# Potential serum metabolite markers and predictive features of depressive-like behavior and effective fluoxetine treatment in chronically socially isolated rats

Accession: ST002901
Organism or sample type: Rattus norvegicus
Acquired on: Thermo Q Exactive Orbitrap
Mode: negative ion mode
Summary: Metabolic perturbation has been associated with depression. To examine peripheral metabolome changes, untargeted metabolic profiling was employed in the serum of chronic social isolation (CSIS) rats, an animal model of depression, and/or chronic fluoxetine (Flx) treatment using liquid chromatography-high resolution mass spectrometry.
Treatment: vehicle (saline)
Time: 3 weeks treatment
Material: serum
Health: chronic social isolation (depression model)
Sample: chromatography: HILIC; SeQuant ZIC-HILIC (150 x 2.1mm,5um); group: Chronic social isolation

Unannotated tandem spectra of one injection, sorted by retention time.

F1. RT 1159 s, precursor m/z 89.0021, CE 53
M/Z: 87.009, 71.014
intensity: 87, 100

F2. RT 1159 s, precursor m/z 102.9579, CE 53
M/Z: 91.965, 73.030, 59.014, 57.034
intensity: 15, 50, 100, 43

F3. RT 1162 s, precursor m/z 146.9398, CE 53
M/Z: 131.869, 102.950, 91.014, 89.025, 87.926, 61.988
intensity: 4, 8, 5, 11, 7, 100

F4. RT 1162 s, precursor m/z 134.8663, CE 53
M/Z: 134.867, 89.025, 63.904, 54.984
intensity: 100, 7, 5, 5

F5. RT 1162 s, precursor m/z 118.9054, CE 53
M/Z: 74.380, 68.650, 62.410, 56.187, 54.382
intensity: 83, 84, 100, 77, 72

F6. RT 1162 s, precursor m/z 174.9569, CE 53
M/Z: 146.962, 133.917, 118.968, 90.972, 75.901, 61.988
intensity: 72, 12, 100, 43, 10, 12

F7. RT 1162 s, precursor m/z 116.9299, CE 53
M/Z: 116.930, 99.927, 79.078, 59.014, 53.045
intensity: 55, 100, 23, 28, 22

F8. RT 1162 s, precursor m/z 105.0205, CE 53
M/Z: 99.814, 63.570, 55.232, 54.607, 52.458
intensity: 100, 100, 87, 85, 86

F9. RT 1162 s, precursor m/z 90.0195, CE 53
M/Z: 75.507, 69.213, 69.164
intensity: 85, 91, 100

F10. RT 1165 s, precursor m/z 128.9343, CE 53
M/Z: 88.089, 84.944, 53.036
intensity: 58, 100, 51

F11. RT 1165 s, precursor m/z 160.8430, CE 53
M/Z: 160.843, 121.607, 106.452, 91.766, 81.439, 73.030, 63.395, 59.014, 58.778
intensity: 100, 12, 13, 13, 13, 23, 11, 16, 10

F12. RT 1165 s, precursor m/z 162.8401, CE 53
M/Z: 162.841, 111.057, 94.949, 91.976
intensity: 100, 14, 19, 16

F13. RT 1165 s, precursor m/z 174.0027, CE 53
M/Z: 144.848, 117.798, 101.186, 80.083, 61.988, 57.743, 57.146, 56.252
intensity: 6, 8, 6, 6, 100, 5, 5, 6

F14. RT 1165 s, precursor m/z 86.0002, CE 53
M/Z: 86.000, 83.011, 55.928, 51.933
intensity: 100, 43, 36, 36

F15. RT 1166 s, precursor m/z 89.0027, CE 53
M/Z: 87.009, 71.014
intensity: 59, 100

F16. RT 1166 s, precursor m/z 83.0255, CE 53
M/Z: 83.026, 62.322, 57.115, 50.781
intensity: 100, 24, 23, 22

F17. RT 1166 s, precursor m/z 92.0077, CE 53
M/Z: 74.024, 71.509, 69.993, 60.435, 56.754, 52.660, 51.891, 50.747
intensity: 94, 93, 100, 93, 79, 86, 79, 77

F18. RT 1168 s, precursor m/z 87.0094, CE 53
M/Z: 87.009, 81.245, 79.019, 73.057, 71.227, 59.722, 50.162
intensity: 100, 21, 20, 19, 18, 16, 15

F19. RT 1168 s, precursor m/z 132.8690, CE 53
M/Z: 132.869, 115.443, 67.907, 55.209, 53.839, 51.208
intensity: 100, 7, 6, 6, 7, 6

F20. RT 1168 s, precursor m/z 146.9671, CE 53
M/Z: 102.950, 89.025, 87.926, 61.988, 58.959
intensity: 10, 6, 8, 100, 4

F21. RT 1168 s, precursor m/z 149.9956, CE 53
M/Z: 149.996, 147.773, 115.615, 114.206, 98.709, 92.654, 91.975, 90.815, 88.831, 73.972, 54.294, 53.584
intensity: 94, 75, 75, 75, 73, 81, 100, 71, 72, 65, 66, 58

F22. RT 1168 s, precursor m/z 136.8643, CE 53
M/Z: 136.864, 93.035, 62.037
intensity: 100, 70, 15

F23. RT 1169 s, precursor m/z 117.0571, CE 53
M/Z: 117.057, 99.927, 73.030, 71.051, 61.910
intensity: 47, 100, 45, 46, 29

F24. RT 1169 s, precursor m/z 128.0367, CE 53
M/Z: 128.037, 99.736, 99.048, 79.436, 73.281, 63.535
intensity: 100, 46, 67, 45, 49, 49

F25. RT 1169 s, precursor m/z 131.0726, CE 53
M/Z: 131.073, 85.066, 82.821, 50.794
intensity: 80, 100, 54, 46

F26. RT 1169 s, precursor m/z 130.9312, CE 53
M/Z: 102.990, 99.107, 85.066, 68.011
intensity: 62, 67, 100, 52

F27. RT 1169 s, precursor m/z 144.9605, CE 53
M/Z: 97.489, 96.412, 78.188, 71.003, 69.895, 65.797
intensity: 100, 96, 91, 79, 89, 76

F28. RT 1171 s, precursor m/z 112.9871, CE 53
M/Z: 112.987, 100.657, 82.591, 75.270, 68.996, 56.175
intensity: 5, 3, 3, 4, 100, 2

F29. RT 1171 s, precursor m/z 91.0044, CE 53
M/Z: 58.452
intensity: 100

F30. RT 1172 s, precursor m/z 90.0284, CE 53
M/Z: 90.028, 63.484, 57.705, 56.961, 56.217, 54.629
intensity: 100, 4, 4, 4, 4, 4

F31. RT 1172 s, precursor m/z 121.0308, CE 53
M/Z: 121.031, 82.475, 66.399, 61.893
intensity: 100, 12, 11, 11

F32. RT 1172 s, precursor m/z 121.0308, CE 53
M/Z: 94.031, 91.972, 61.988, 51.935
intensity: 100, 59, 82, 41

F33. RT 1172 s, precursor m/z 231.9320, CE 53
M/Z: 129.041, 121.933, 112.339, 63.291, 52.395
intensity: 88, 100, 86, 87, 73

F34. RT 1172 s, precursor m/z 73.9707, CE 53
M/Z: 61.769
intensity: 100

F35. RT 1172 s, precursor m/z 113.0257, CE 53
M/Z: 97.771, 76.782, 70.893, 68.996
intensity: 3, 3, 3, 100

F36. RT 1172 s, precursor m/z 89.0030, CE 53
M/Z: 87.010, 71.014
intensity: 57, 100

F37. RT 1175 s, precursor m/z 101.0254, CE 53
M/Z: 73.228, 68.967, 65.021, 59.014
intensity: 81, 100, 75, 100

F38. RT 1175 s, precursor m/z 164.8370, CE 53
M/Z: 164.837, 135.229, 128.420, 117.450, 90.011, 78.680, 71.495, 66.541, 59.470
intensity: 100, 45, 56, 45, 44, 50, 42, 41, 38

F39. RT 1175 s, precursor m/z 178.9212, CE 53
M/Z: 177.227, 122.896, 68.056, 57.976
intensity: 52, 100, 44, 70

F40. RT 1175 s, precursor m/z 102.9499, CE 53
M/Z: 73.968, 61.999, 59.014, 57.034
intensity: 20, 18, 100, 42

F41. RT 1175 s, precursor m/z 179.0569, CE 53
M/Z: 171.020, 168.871, 162.074, 158.018, 124.984, 122.896, 91.977, 86.086
intensity: 82, 71, 82, 72, 74, 93, 100, 68

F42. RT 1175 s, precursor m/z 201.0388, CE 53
M/Z: 168.714, 131.390, 120.668, 106.787, 89.025, 79.284, 78.589, 73.500, 51.260
intensity: 13, 12, 15, 16, 100, 14, 13, 14, 14

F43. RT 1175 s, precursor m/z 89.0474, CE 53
M/Z: 87.009, 72.993, 71.014
intensity: 62, 23, 100

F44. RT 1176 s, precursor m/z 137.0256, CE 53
M/Z: 93.035, 91.972, 60.053, 55.079
intensity: 100, 19, 19, 17

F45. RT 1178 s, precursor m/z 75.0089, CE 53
M/Z: 75.009, 72.993, 65.153
intensity: 100, 8, 8

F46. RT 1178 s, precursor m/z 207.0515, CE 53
M/Z: 114.419, 96.317, 69.743, 65.948, 64.314, 62.029
intensity: 100, 85, 72, 81, 80, 75

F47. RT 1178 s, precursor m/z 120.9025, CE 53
M/Z: 96.494, 79.167
intensity: 100, 77

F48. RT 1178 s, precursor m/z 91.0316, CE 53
M/Z: 91.030, 89.003, 87.403, 76.196, 63.494, 59.327, 50.828
intensity: 100, 31, 29, 29, 26, 29, 25

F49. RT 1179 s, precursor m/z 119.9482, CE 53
M/Z: 110.943, 61.988, 60.047
intensity: 17, 100, 14

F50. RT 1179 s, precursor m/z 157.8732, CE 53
M/Z: 157.873, 83.366, 80.194, 57.976
intensity: 18, 12, 13, 100

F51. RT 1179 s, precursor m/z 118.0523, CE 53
M/Z: 87.941, 83.881, 78.876, 74.025, 65.973
intensity: 86, 81, 94, 100, 79
